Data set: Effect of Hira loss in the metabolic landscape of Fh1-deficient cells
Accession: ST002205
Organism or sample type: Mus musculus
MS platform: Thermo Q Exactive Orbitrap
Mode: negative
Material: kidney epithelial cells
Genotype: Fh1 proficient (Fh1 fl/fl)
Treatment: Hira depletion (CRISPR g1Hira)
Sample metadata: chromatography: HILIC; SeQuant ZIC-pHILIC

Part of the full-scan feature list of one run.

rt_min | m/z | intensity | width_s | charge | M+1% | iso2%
18.80 | 94.993 | 7.8e5 | 32 | - | - | -
18.86 | 93.035 | 9.0e5 | 5 | - | - | -
18.94 | 124.041 | 4.4e5 | 144 | - | - | -
18.96 | 254.883 | 1.0e5 | 99 | - | - | -
18.98 | 139.007 | 9.7e5 | 7 | 1 | 5 | 3
18.98 | 78.959 | 2.1e5 | 14 | - | - | -
19.06 | 116.929 | 6.4e5 | 25 | - | - | -
19.06 | 76.970 | 2.6e5 | 61 | - | - | -
19.08 | 252.885 | 1.0e5 | 81 | - | - | -
19.12 | 87.009 | 3.1e5 | 80 | - | - | -
19.12 | 75.009 | 2.8e5 | 164 | - | - | -
19.12 | 192.023 | 2.6e5 | 86 | - | - | -
19.14 | 142.051 | 1.7e5 | 195 | - | - | -
19.18 | 78.959 | 2.1e5 | 6 | - | - | -
19.18 | 308.058 | 1.2e5 | 219 | - | - | -
19.20 | 139.007 | 1.1e6 | 18 | - | - | -
19.22 | 80.965 | 2.5e5 | 12 | - | - | -
19.24 | 85.029 | 2.6e5 | 11 | - | - | -
19.24 | 129.033 | 1.7e5 | 28 | - | - | -
19.32 | 140.072 | 6.0e5 | 110 | - | - | -
19.32 | 111.009 | 2.8e5 | 97 | - | - | -
19.34 | 116.929 | 5.9e5 | 44 | - | - | -
19.38 | 139.007 | 1.0e6 | 6 | - | - | -
19.40 | 100.986 | 4.7e5 | 111 | - | - | -
19.40 | 117.929 | 9.1e4 | 152 | - | - | -
19.45 | 306.077 | 2.9e5 | 97 | - | - | -
19.55 | 78.959 | 1.8e5 | 11 | - | - | -
19.55 | 145.014 | 8.7e4 | 111 | - | - | -
19.57 | 90.971 | 2.3e5 | 227 | - | - | -
19.57 | 164.072 | 9.0e4 | 289 | - | - | -
19.61 | 156.949 | 1.0e5 | 190 | - | - | -
19.69 | 94.993 | 1.0e6 | 39 | - | - | -
19.69 | 105.019 | 8.3e4 | 234 | - | - | -
19.71 | 93.035 | 9.5e5 | 39 | - | - | -
19.71 | 85.029 | 2.8e5 | 40 | - | - | -
19.73 | 139.007 | 8.3e5 | 14 | - | - | -
19.73 | 78.959 | 1.8e5 | 31 | - | - | -
19.81 | 87.009 | 3.0e5 | 53 | - | - | -
19.81 | 76.970 | 2.4e5 | 57 | - | - | -
19.83 | 129.033 | 2.0e5 | 32 | - | - | -
19.87 | 133.052 | 1.5e5 | 228 | - | - | -
19.89 | 125.900 | 8.4e4 | 7 | - | - | -
19.91 | 118.051 | 3.3e5 | 168 | - | - | -
19.93 | 124.041 | 4.8e5 | 48 | - | - | -
20.07 | 73.029 | 3.8e5 | 62 | - | - | -
20.07 | 118.051 | 3.7e5 | 9 | - | - | -
20.08 | 116.035 | 9.3e4 | 261 | - | - | -
20.14 | 118.051 | 4.1e5 | 7 | - | - | -
20.14 | 129.033 | 1.9e5 | 32 | - | - | -
20.20 | 250.948 | 1.2e5 | 141 | - | - | -
20.22 | 124.041 | 4.5e5 | 10 | - | - | -
20.22 | 78.959 | 1.4e5 | 7 | - | - | -
20.24 | 93.035 | 8.8e5 | 6 | - | - | -
20.24 | 118.051 | 3.9e5 | 12 | - | - | -
20.32 | 124.041 | 5.0e5 | 19 | - | - | -
20.34 | 121.041 | 1.2e5 | 298 | - | - | -
20.38 | 94.993 | 9.8e5 | 27 | - | - | -
20.38 | 85.029 | 2.9e5 | 25 | - | - | -
20.38 | 176.936 | 1.1e5 | 176 | - | - | -
20.40 | 87.009 | 3.0e5 | 11 | - | - | -
20.42 | 80.965 | 2.6e5 | 79 | - | - | -
20.44 | 138.020 | 6.3e5 | 12 | - | - | -
20.46 | 125.900 | 8.3e4 | 24 | - | - | -
20.52 | 129.033 | 1.8e5 | 9 | - | - | -
20.54 | 94.993 | 9.8e5 | 14 | - | - | -
20.54 | 116.929 | 6.5e5 | 5 | - | - | -
20.54 | 120.972 | 3.5e5 | 186 | - | - | -
20.54 | 172.970 | 2.0e5 | 182 | - | - | -
20.54 | 78.959 | 1.6e5 | 33 | - | - | -
20.58 | 93.035 | 9.0e5 | 21 | - | - | -
20.58 | 147.030 | 3.9e5 | 76 | - | - | -
20.62 | 117.929 | 1.1e5 | 41 | - | - | -
20.66 | 124.041 | 4.6e5 | 84 | - | - | -
20.66 | 80.917 | 3.8e5 | 19 | - | - | -
20.66 | 118.009 | 1.1e5 | 230 | - | - | -
20.68 | 116.929 | 7.9e5 | 40 | - | - | -
20.70 | 195.906 | 1.6e5 | 47 | - | - | -
20.76 | 194.906 | 1.1e6 | 41 | - | - | -
20.79 | 80.965 | 2.6e5 | 18 | - | - | -
20.81 | 80.917 | 4.7e5 | 8 | - | - | -
20.81 | 406.903 | 1.5e5 | 65 | - | - | -
20.83 | 87.009 | 3.1e5 | 119 | - | - | -
20.83 | 272.884 | 9.8e4 | 42 | - | - | -
20.85 | 190.016 | 8.6e4 | 18 | - | - | -
20.93 | 138.020 | 6.8e5 | 22 | - | - | -
20.93 | 140.920 | 1.8e5 | 86 | - | - | -
20.93 | 208.935 | 8.5e4 | 77 | - | - | -
20.95 | 80.917 | 4.7e5 | 6 | - | - | -
20.95 | 235.122 | 1.2e5 | 29 | - | - | -
20.97 | 142.917 | 1.8e5 | 104 | - | - | -
20.97 | 125.900 | 1.0e5 | 26 | - | - | -
21.03 | 78.919 | 4.2e5 | 47 | - | - | -
21.05 | 80.917 | 4.5e5 | 5 | - | - | -
21.05 | 189.132 | 9.7e4 | 38 | - | - | -
21.07 | 328.926 | 9.8e4 | 138 | - | - | -
21.09 | 252.885 | 3.1e5 | 86 | - | - | -
21.11 | 93.035 | 1.0e6 | 18 | - | - | -
21.15 | 254.883 | 3.1e5 | 93 | - | - | -
21.15 | 111.000 | 1.2e5 | 18 | - | - | -
21.17 | 80.917 | 4.6e5 | 17 | - | - | -
